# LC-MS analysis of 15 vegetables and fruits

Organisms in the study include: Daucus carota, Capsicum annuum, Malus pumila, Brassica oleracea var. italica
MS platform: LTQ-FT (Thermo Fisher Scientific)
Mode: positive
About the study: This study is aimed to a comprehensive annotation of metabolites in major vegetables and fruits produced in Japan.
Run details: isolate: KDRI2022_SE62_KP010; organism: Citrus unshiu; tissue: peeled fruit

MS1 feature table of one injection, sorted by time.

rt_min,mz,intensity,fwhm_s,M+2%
37.81,627.194,1.6e5,34,-
37.96,873.229,1.6e5,33,-
38.01,314.105,1.8e6,20,4
38.01,802.294,6.6e5,18,16
38.01,489.196,6.6e5,23,-
38.01,193.086,1.3e5,20,-
38.08,716.296,2.0e5,14,-
38.08,506.223,2.0e5,32,-
38.08,683.246,1.9e5,18,-
38.14,385.185,1.8e5,19,-
38.14,538.195,1.6e5,16,-
38.35,785.212,5.5e5,21,-
38.35,625.176,1.6e5,19,-
38.44,513.196,1.6e6,25,5
38.44,548.233,5.6e5,25,6
38.44,775.386,1.8e5,18,-
38.44,495.186,1.5e5,25,-
38.44,531.208,1.3e5,22,-
38.44,377.145,1.2e5,22,-
38.44,265.143,1.2e5,25,-
38.52,245.186,3.3e5,22,-
38.52,695.302,2.2e5,17,-
38.58,724.258,1.6e5,16,-
38.70,843.217,2.6e5,14,-
38.74,387.092,3.7e5,34,-
38.74,476.176,1.2e5,19,-
38.90,465.139,5.1e5,27,-
38.90,644.219,5.0e5,27,10
38.96,627.191,1.2e7,27,8
38.96,481.134,8.3e5,27,5
38.96,773.250,5.0e5,20,-
38.96,319.081,4.0e5,27,-
38.96,1253.378,1.6e5,23,-
38.96,789.245,1.6e5,20,-
38.96,1270.408,1.3e5,16,-
38.96,675.751,1.2e5,200,-
39.02,857.297,5.0e5,14,-
39.02,873.228,1.4e5,18,-
39.02,815.227,1.2e5,21,-
39.07,231.113,5.5e5,22,-
